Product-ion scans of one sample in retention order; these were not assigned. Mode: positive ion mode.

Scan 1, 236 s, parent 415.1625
mz,intensity
245.0676,999
263.0797,720
227.0557,508
233.1097,375
233.0686,283
209.0474,227
264.0848,203
205.1323,125
247.0994,119
107.0461,109
167.0677,106
234.0785,101
319.0372,98
153.0173,87

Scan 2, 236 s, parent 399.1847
mz,intensity
229.0907,999
247.1003,488
211.0855,297
231.0841,173
263.0744,145
230.0926,137
245.0683,136
193.0653,120
215.0206,114
212.0812,109
191.0791,107
149.0542,102
214.0556,86
267.0839,81

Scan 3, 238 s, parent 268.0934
mz,intensity
107.0449,999
207.0274,303
158.9925,234
98.9716,227
108.0471,162
249.1444,138
173.0226,136
215.0227,107
147.0428,103
250.0448,101
193.0892,96
225.0349,96
189.0194,95
249.0416,92

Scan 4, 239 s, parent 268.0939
mz,intensity
107.0455,999
158.9928,360
134.9901,189
249.1426,186
197.0139,163
225.0375,162
98.9745,142
215.0188,136
177.0003,130
145.0611,123
243.0493,121
195.0082,117
185.0437,114
128.0148,112

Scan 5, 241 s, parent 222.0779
mz,intensity
199.0424,999
105.0288,666
200.0426,190
181.0311,180
201.0404,169
163.0186,142
149.0571,105
207.0429,103
145.0119,95
147.0476,84
121.0285,61
183.0319,60
147.0090,39
165.0180,35

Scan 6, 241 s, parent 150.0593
mz,intensity
105.0294,999
77.0333,470
106.0318,306
134.0941,123
135.0960,85
105.0550,74
120.0734,56
88.9992,50
95.0414,46
82.0329,40
92.0511,38
95.0539,37

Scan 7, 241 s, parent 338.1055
mz,intensity
215.0198,999
105.0291,670
197.0084,318
285.0628,290
216.0231,269
178.9995,254
149.0564,162
160.9878,150
233.0307,144
207.0492,126
181.0341,117
267.0504,107
249.0402,105
198.0117,97

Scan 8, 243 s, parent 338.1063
mz,intensity
215.0197,999
105.0292,777
197.0079,430
178.9975,376
267.0502,326
285.0632,315
149.0555,256
216.0243,244
181.0338,224
106.0301,209
163.0225,171
219.0131,161
233.0295,147
286.0668,127

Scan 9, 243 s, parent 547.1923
mz,intensity
337.1022,999
338.1068,189
233.0753,148
181.0448,52
339.1079,39
335.1787,24
234.0753,20
185.0777,13

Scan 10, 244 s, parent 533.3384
mz,intensity
133.0817,999
177.1101,679
323.1434,478
221.1328,285
323.1831,284
89.0534,241
233.0755,239
325.1638,206
283.1781,171
327.2029,146
166.0846,140
265.1614,140
527.3000,127
531.2834,126

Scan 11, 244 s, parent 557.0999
mz,intensity
365.0189,999
285.0624,601
347.0089,434
267.0501,317
349.1627,223
366.0235,158
367.0196,155
233.0747,153
133.0818,135
177.1058,124
149.0548,105
349.2048,93
249.0452,92
89.0540,88

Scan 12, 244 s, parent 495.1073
mz,intensity
285.0614,999
215.0182,986
151.0350,701
267.0520,463
107.0438,406
303.0207,375
197.0118,314
249.0392,310
160.9881,235
133.0586,200
181.0446,143
216.0283,138
153.0541,135
233.0283,129

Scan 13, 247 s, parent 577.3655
mz,intensity
365.1345,999
337.1023,240
366.1380,236
177.1083,182
133.0832,171
89.0539,79
261.1073,66
283.1728,59
199.1221,44
233.0717,40
367.1393,37
262.1089,26
188.0970,25
221.1414,22

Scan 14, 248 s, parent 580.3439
mz,intensity
337.1037,999
133.0815,940
177.1106,706
221.1347,365
267.1520,315
144.0740,279
338.1050,270
166.0848,256
265.1395,247
283.1789,226
89.0537,216
254.1376,191
507.2893,156
155.0938,155

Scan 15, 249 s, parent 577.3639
mz,intensity
365.1344,999
337.1020,357
366.1372,249
177.1098,100
261.1044,71
367.1444,69
133.0833,60
263.0844,54
338.1089,53
233.0778,32
368.1397,27
265.1414,25
231.0588,24
234.0791,22

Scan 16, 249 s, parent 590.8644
mz,intensity
365.1338,999
133.0807,654
337.1042,555
277.1038,320
89.0539,205
366.1334,193
278.1116,148
177.1101,133
279.1595,119
87.0427,112
277.1364,107
221.1353,105
151.0385,94
175.0965,87

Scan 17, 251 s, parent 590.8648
mz,intensity
277.1022,999
365.1328,429
337.1033,422
278.1086,366
89.0545,118
283.1732,111
251.1547,87
275.1183,87
279.1528,81
535.3104,70
331.1228,70
157.0820,65
588.3371,63
449.0896,58

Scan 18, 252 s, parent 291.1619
mz,intensity
193.0892,999
194.0910,351
273.1510,235
175.0784,207
195.0877,207
231.1067,178
209.0679,152
157.0638,65
139.0557,62
191.0540,58
177.0757,43
275.1446,38
167.0637,38
173.0429,37

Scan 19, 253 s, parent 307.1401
mz,intensity
209.0668,999
191.0557,308
173.0450,126
155.0332,89
227.0746,56
210.0702,39
160.9876,20
215.0159,19
211.0701,19
189.0367,18
232.0824,17
207.0353,15
212.0742,13
155.0827,13

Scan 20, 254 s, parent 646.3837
mz,intensity
149.0555,999
337.1023,539
177.1108,352
133.0837,323
335.1802,197
365.1365,194
150.0617,126
643.2360,113
254.1364,102
141.0904,101
221.1322,101
309.1772,95
89.0561,93
265.1608,91

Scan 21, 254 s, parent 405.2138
mz,intensity
209.0666,999
191.0587,310
173.0462,160
215.0183,73
149.0532,72
197.0058,72
233.0773,60
247.0832,59
133.0571,53
210.0709,52
198.0738,52
137.0559,49
399.0649,47
269.1513,46

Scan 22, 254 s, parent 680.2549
mz,intensity
365.1336,999
337.1026,493
366.1372,220
338.1049,134
367.1388,47
678.3563,37
365.1935,31
648.3576,22
337.1541,21
133.0795,20
469.1478,18
366.1860,14
363.1774,13
339.1058,13

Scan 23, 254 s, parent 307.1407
mz,intensity
209.0663,999
191.0567,167
155.0339,137
227.0732,128
173.0457,115
192.0615,47
211.0681,39
156.0389,28
98.9662,26
210.0671,25
228.0890,22
123.0395,22
145.1005,21
209.1696,21

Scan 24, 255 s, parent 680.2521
mz,intensity
365.1330,999
337.1021,637
366.1373,345
338.1065,103
367.1402,30
678.3653,27
365.1930,26
243.0961,26
363.1788,19
339.1080,18
163.0719,16
306.1790,10
335.2014,10

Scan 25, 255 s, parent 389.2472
mz,intensity
389.2494,999
149.0189,130
274.1530,128
105.0293,121
273.1484,116
193.1226,90
209.0667,86
193.0903,82
275.1533,82
160.9884,77
170.9908,69
213.0760,66
237.1449,64
202.1077,61

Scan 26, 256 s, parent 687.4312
mz,intensity
133.0816,999
177.1081,681
337.0961,205
283.1704,195
221.1342,192
89.0549,186
347.1711,185
188.0983,183
371.0989,169
210.1152,159
155.0958,155
181.0499,147
233.0786,141
365.1440,141

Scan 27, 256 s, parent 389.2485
mz,intensity
389.2495,999
193.0811,144
209.0632,108
387.2328,89
331.2069,78
249.0583,70
255.0159,69
263.1414,69
225.0870,67
225.0623,65
263.0621,62
313.1897,59
234.1423,54
239.0692,54

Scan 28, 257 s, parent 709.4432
mz,intensity
365.1342,999
366.1373,202
133.0818,129
367.1388,72
117.0873,56
221.1362,52
399.1053,52
365.2011,45
243.1531,42
409.0493,41
267.1754,41
349.1956,39
177.1076,38
483.5417,38

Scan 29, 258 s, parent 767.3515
mz,intensity
591.3162,999
519.1927,791
767.3530,631
343.1589,523
592.3186,374
469.0601,220
520.2007,180
341.2166,145
642.2557,142
213.1043,140
468.2468,135
344.1653,132
739.0794,118
764.4314,107

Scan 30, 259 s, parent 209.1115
mz,intensity
105.0295,999
107.0449,511
149.0554,256
98.9844,115
77.0326,110
196.0014,91
179.0002,83
147.0223,79
202.0068,79
188.1062,78
134.0132,77
155.0327,77
149.1295,74
199.0422,74

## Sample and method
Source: Homo sapiens
Instrument: maXis
Study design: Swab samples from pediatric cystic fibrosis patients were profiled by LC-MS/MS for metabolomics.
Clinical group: pediatric cystic fibrosis
Method: maXis LC-MS/MS
Study: Pediatric CF samples
Accession: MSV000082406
